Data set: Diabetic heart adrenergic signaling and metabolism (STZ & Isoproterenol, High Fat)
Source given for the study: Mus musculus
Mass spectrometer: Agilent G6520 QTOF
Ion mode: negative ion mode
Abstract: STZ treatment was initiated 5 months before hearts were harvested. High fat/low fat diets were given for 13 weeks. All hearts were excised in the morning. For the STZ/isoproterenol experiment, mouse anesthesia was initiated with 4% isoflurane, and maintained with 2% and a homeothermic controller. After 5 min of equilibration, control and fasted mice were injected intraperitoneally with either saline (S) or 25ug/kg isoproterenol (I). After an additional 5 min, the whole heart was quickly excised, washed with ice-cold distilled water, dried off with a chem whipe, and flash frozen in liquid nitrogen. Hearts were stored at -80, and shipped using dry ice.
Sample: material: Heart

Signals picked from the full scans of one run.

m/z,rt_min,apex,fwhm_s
416.120,12.04,7.7e2,6
473.247,12.06,1.4e3,51
332.081,12.06,1.2e3,9
195.020,12.06,1.0e3,65
421.203,12.06,8.9e2,15
544.266,12.06,7.9e2,12
406.223,12.06,7.6e2,31
318.129,12.06,7.2e2,19
275.036,12.06,7.1e2,6
434.263,12.07,9.8e2,9
261.113,12.07,7.8e2,10
347.188,12.07,7.0e2,12
637.322,12.09,1.4e3,28
390.233,12.09,1.1e3,38
519.247,12.09,1.0e3,24
460.217,12.09,9.3e2,9
291.081,12.09,8.4e2,18
533.255,12.11,8.6e2,11
404.119,12.11,8.2e2,28
415.155,12.12,1.3e3,155
637.177,12.12,1.1e3,20
1159.946,12.12,1.1e3,468
419.181,12.12,1.0e3,14
221.829,12.12,9.9e2,34
408.255,12.12,7.6e2,35
304.051,12.14,7.5e2,13
391.262,12.17,1.3e3,25
460.208,12.17,1.2e3,21
310.885,12.17,1.1e3,26
312.890,12.17,7.9e2,23
541.260,12.17,7.0e2,75
289.055,12.19,1.3e3,9
248.028,12.19,1.1e3,7
259.963,12.19,9.9e2,10
543.258,12.19,9.4e2,12
334.114,12.19,9.1e2,33
290.052,12.19,8.8e2,32
233.030,12.19,8.5e2,15
223.992,12.19,7.6e2,49
673.336,12.21,1.2e3,6
262.994,12.21,1.1e3,13
475.266,12.21,1.1e3,9
607.347,12.21,9.7e2,45
401.170,12.21,8.0e2,12
618.314,12.21,7.1e2,25
474.223,12.24,1.4e3,12
636.324,12.24,1.0e3,41
299.803,12.24,1.0e3,70
341.014,12.26,1.2e3,76
297.805,12.26,1.2e3,127
275.089,12.26,1.1e3,28
332.088,12.26,1.0e3,7
504.259,12.26,1.0e3,11
699.327,12.26,8.2e2,4
391.106,12.26,7.1e2,9
262.990,12.27,1.1e3,24
471.236,12.27,1.0e3,72
476.297,12.27,9.6e2,12
406.138,12.27,8.8e2,90
544.272,12.27,8.2e2,14
367.053,12.27,7.9e2,10
663.323,12.29,1.3e3,70
617.317,12.29,1.2e3,102
196.889,12.29,9.3e2,10
176.972,12.29,9.2e2,8
444.116,12.29,9.0e2,22
448.243,12.29,8.9e2,4
193.043,12.29,7.7e2,14
248.028,12.31,1.2e3,6
347.191,12.31,9.3e2,45
403.152,12.31,9.3e2,13
155.936,12.31,9.1e2,21
374.124,12.31,8.9e2,58
582.337,12.31,8.2e2,47
198.944,12.31,7.7e2,4
402.118,12.32,1.4e3,36
196.982,12.32,1.2e3,191
637.317,12.32,1.1e3,11
418.213,12.32,9.6e2,13
619.308,12.32,7.5e2,22
591.296,12.32,7.1e2,6
505.246,12.34,1.3e3,23
435.257,12.34,1.3e3,62
518.255,12.34,9.9e2,19
637.180,12.34,9.4e2,36
644.323,12.34,7.1e2,7
491.244,12.36,1.1e3,6
499.252,12.36,9.8e2,13
176.969,12.36,9.3e2,14
208.055,12.36,7.5e2,7
291.079,12.37,1.0e3,9
156.935,12.37,8.8e2,66
499.248,12.37,8.1e2,12
336.879,12.37,8.1e2,27
460.213,12.39,1.1e3,11
547.269,12.39,7.5e2,16
289.049,12.41,1.2e3,6
514.251,12.41,8.2e2,12
727.328,12.42,1.0e3,106
332.093,12.42,1.0e3,4
257.802,12.44,1.3e3,12
519.254,12.44,1.1e3,7
530.269,12.44,1.1e3,67
516.256,12.44,9.9e2,15
674.331,12.44,8.9e2,27
372.109,12.44,8.0e2,13
312.888,12.44,7.9e2,28
257.911,12.44,7.3e2,29
531.267,12.46,1.3e3,7
268.071,12.46,7.5e2,23
490.259,12.47,1.2e3,15
543.266,12.47,1.2e3,37
316.046,12.47,1.1e3,19
304.050,12.47,7.5e2,9
359.094,12.47,7.3e2,12
235.097,12.47,7.2e2,63
358.137,12.49,1.0e3,78
367.047,12.49,9.3e2,31
727.333,12.49,9.3e2,9
360.125,12.49,9.0e2,15
417.243,12.49,7.1e2,12
259.966,12.50,1.0e3,57
361.167,12.50,9.0e2,8
365.206,12.52,9.5e2,27
406.133,12.52,7.4e2,11
377.163,12.52,7.2e2,10
418.209,12.54,1.0e3,13
261.111,12.54,9.9e2,75
198.942,12.54,9.7e2,13
699.334,12.54,9.3e2,15
729.323,12.54,9.3e2,7
500.229,12.54,8.0e2,13
402.123,12.55,1.3e3,22
474.228,12.55,1.2e3,22
448.241,12.55,8.9e2,22
521.089,12.57,1.1e3,40
582.344,12.57,8.3e2,12
331.250,12.57,7.5e2,9
391.257,12.59,1.1e3,35
532.266,12.59,7.3e2,13
591.297,12.59,7.3e2,16
459.284,12.60,1.3e3,26
637.322,12.60,1.2e3,17
531.264,12.60,1.2e3,15
431.163,12.60,1.2e3,12
346.075,12.60,1.0e3,12
233.030,12.60,9.3e2,30
278.135,12.60,9.0e2,16
304.042,12.60,8.5e2,7
291.085,12.60,8.2e2,21
221.827,12.60,8.2e2,14
401.174,12.60,7.9e2,11
304.155,12.60,7.8e2,14
403.156,12.60,7.7e2,13
262.991,12.62,1.3e3,8
402.983,12.62,9.3e2,168
272.867,12.62,8.0e2,31
361.162,12.62,7.7e2,19
257.804,12.64,1.3e3,13
664.317,12.64,7.1e2,22
446.214,12.65,1.3e3,13
289.892,12.65,7.2e2,94
285.081,12.67,1.3e3,21
462.244,12.67,1.1e3,74
289.055,12.67,9.9e2,8
675.334,12.67,8.6e2,41
661.341,12.69,1.3e3,210
432.244,12.70,1.2e3,12
699.342,12.70,8.5e2,18
450.280,12.70,7.4e2,21
500.247,12.70,7.3e2,6
465.233,12.70,7.1e2,12
473.256,12.72,1.4e3,6
255.807,12.72,1.1e3,31
372.114,12.72,1.1e3,83
275.206,12.72,1.0e3,8
198.945,12.72,8.8e2,20
421.206,12.72,7.7e2,20
174.817,12.74,8.6e2,40
545.272,12.74,8.3e2,17
417.156,12.74,8.2e2,8
709.323,12.74,7.2e2,34
419.248,12.75,7.3e2,9
711.907,12.75,7.0e2,25
505.249,12.77,1.4e3,25
316.049,12.77,1.1e3,14
527.251,12.77,1.1e3,8
270.890,12.77,7.9e2,9
514.265,12.77,7.2e2,6
402.118,12.79,1.3e3,32
499.255,12.79,1.1e3,73
485.238,12.79,7.2e2,12
476.212,12.80,8.7e2,9
319.074,12.80,8.5e2,33
662.336,12.80,7.6e2,66
477.261,12.80,7.4e2,11
310.885,12.82,1.2e3,32
490.256,12.84,1.2e3,9
582.335,12.84,8.3e2,26
520.092,12.84,7.5e2,39
528.254,12.84,7.3e2,31
235.096,12.84,7.3e2,32
544.268,12.84,7.1e2,18
256.945,12.85,9.2e2,25
366.868,12.85,8.0e2,31
491.247,12.87,1.4e3,32
445.208,12.87,1.1e3,7
177.025,12.87,1.1e3,19
288.053,12.87,8.6e2,25
360.126,12.87,8.2e2,13
500.240,12.87,7.5e2,20
607.349,12.89,1.3e3,67
674.339,12.89,8.3e2,21
331.247,12.89,7.4e2,15
475.270,12.90,1.3e3,30
448.238,12.90,1.0e3,11
637.312,12.90,1.0e3,8
290.054,12.90,9.6e2,28
318.127,12.90,7.9e2,7
546.287,12.90,7.6e2,13
403.149,12.92,8.9e2,10
341.017,12.94,9.8e2,14
417.159,12.94,9.3e2,9
406.232,12.94,9.0e2,6
423.255,12.94,7.7e2,17
208.057,12.95,1.0e3,42
304.152,12.95,8.9e2,61
643.328,12.95,8.0e2,20
605.315,12.95,7.1e2,21
252.991,12.97,1.2e3,12
168.823,12.97,1.1e3,9
346.074,12.97,9.7e2,8
419.192,12.97,9.0e2,9
248.030,12.99,1.2e3,46
516.264,12.99,1.2e3,11
275.084,12.99,1.1e3,11
545.265,12.99,1.0e3,70
643.332,12.99,9.5e2,60
520.086,12.99,8.8e2,9
465.119,12.99,7.7e2,18
403.158,12.99,7.0e2,7
591.301,13.00,8.7e2,53
637.184,13.00,7.3e2,14
341.013,13.02,1.2e3,67
446.222,13.02,1.1e3,8
663.327,13.02,9.9e2,30
316.050,13.02,8.8e2,16
420.207,13.02,8.1e2,7
340.019,13.02,8.0e2,29
514.266,13.04,8.8e2,9
528.260,13.04,7.2e2,32
532.276,13.04,7.0e2,14
389.106,13.05,1.2e3,40
671.309,13.05,1.2e3,51
663.320,13.05,1.1e3,20
729.330,13.05,8.7e2,68
532.267,13.05,8.2e2,12
432.240,13.07,1.4e3,27
460.215,13.07,1.3e3,19
255.809,13.07,1.2e3,26
406.226,13.07,9.8e2,95
423.250,13.07,7.8e2,16
304.045,13.07,7.8e2,19
699.341,13.09,1.1e3,8
346.076,13.09,1.0e3,32
312.887,13.09,8.8e2,14
304.155,13.09,8.0e2,24
431.154,13.10,1.2e3,18
360.123,13.10,1.0e3,42
403.163,13.10,1.0e3,8
198.943,13.10,9.0e2,6
582.343,13.10,8.9e2,30
518.260,13.10,8.7e2,68
464.254,13.10,7.9e2,6
701.328,13.10,7.5e2,12
431.160,13.12,1.1e3,20
527.253,13.12,1.1e3,19
291.085,13.12,8.9e2,29
278.136,13.12,7.3e2,11
331.251,13.13,7.3e2,8
592.293,13.13,7.0e2,22
257.805,13.15,1.4e3,64
504.259,13.15,1.3e3,57
543.268,13.15,1.1e3,46
665.313,13.15,7.2e2,12
516.259,13.17,1.3e3,68
444.113,13.17,7.5e2,26
765.318,13.17,7.2e2,57
404.208,13.18,9.3e2,20
285.081,13.20,1.0e3,10
448.241,13.20,9.9e2,9
546.285,13.20,9.2e2,18
223.991,13.20,8.5e2,34
414.233,13.20,7.6e2,81
235.099,13.20,7.1e2,11
458.196,13.22,1.1e3,14
675.335,13.22,9.9e2,33
547.278,13.22,8.7e2,46
318.131,13.22,7.3e2,6
573.297,13.23,7.5e2,30
366.868,13.23,7.4e2,15
408.258,13.25,1.3e3,68
208.055,13.25,1.0e3,8
233.032,13.27,1.1e3,23
477.256,13.27,1.1e3,8
262.991,13.28,1.2e3,41
408.263,13.28,1.1e3,26
332.097,13.28,9.8e2,8
663.329,13.28,9.6e2,10
636.190,13.28,7.0e2,46
519.253,13.30,1.3e3,55
514.265,13.30,1.1e3,16
248.960,13.30,1.0e3,14
418.215,13.30,1.0e3,22
198.940,13.32,1.0e3,7
248.031,13.32,1.0e3,66
155.936,13.32,9.8e2,74
450.276,13.32,9.6e2,34
347.187,13.32,9.6e2,7
417.161,13.32,8.0e2,22
608.351,13.32,7.7e2,17
565.279,13.32,7.0e2,13
474.222,13.33,1.3e3,14
336.883,13.33,1.2e3,47
544.274,13.33,8.5e2,26
938.955,13.33,7.7e2,179
460.208,13.35,1.3e3,10
445.216,13.35,1.2e3,10
545.270,13.35,1.1e3,21
699.333,13.35,9.0e2,19
235.096,13.35,8.0e2,9
278.136,13.35,7.9e2,11
272.867,13.35,7.1e2,24
504.267,13.37,1.2e3,7
259.966,13.37,9.4e2,12
419.249,13.37,8.6e2,20
361.171,13.37,8.0e2,7
328.944,13.37,7.4e2,19
486.226,13.38,1.4e3,9
446.220,13.38,1.3e3,16
256.945,13.38,9.3e2,17
403.162,13.38,9.0e2,21
605.322,13.38,7.8e2,12
316.046,13.40,1.1e3,79
419.196,13.40,1.1e3,6
248.028,13.40,9.9e2,9
420.213,13.40,8.6e2,9
500.234,13.40,8.3e2,47
391.251,13.40,7.9e2,5
485.242,13.40,7.8e2,16
274.865,13.40,7.6e2,31
195.798,13.42,1.3e3,54
477.263,13.42,9.0e2,8
365.209,13.42,7.9e2,7
192.057,13.43,1.0e3,51
291.084,13.43,9.4e2,11
366.871,13.43,9.1e2,15
289.055,13.47,1.2e3,11
177.024,13.47,1.1e3,46
304.152,13.47,9.4e2,60
233.030,13.47,8.7e2,10
511.266,13.47,7.4e2,10
502.237,13.48,1.3e3,30
406.141,13.48,8.0e2,34
261.111,13.48,7.9e2,22
591.289,13.48,7.4e2,13
711.321,13.48,7.0e2,29
208.059,13.48,7.0e2,15
637.321,13.50,1.4e3,46
219.833,13.50,9.4e2,53
544.268,13.50,8.4e2,9
288.051,13.50,7.9e2,21
637.180,13.50,7.7e2,33
161.831,13.52,1.4e3,168
445.223,13.52,1.2e3,7
519.250,13.52,1.1e3,12
663.323,13.52,1.0e3,14
699.346,13.52,8.5e2,6
448.246,13.53,1.2e3,19
458.204,13.53,1.2e3,57
417.168,13.53,9.8e2,6
285.081,13.55,8.8e2,17
259.965,13.57,8.9e2,8
261.045,13.57,7.9e2,5
521.087,13.58,1.0e3,100
367.052,13.58,8.4e2,17
674.331,13.58,7.1e2,53
346.075,13.60,1.2e3,39
545.273,13.60,7.7e2,7
421.200,13.62,9.9e2,32
699.336,13.62,9.6e2,15
579.306,13.62,8.4e2,8
450.278,13.63,1.3e3,19
637.325,13.63,1.2e3,10
208.057,13.63,8.7e2,12
711.910,13.63,7.5e2,9
328.942,13.63,7.4e2,17
312.890,13.65,1.1e3,27
557.275,13.65,7.5e2,12
605.314,13.67,8.9e2,33
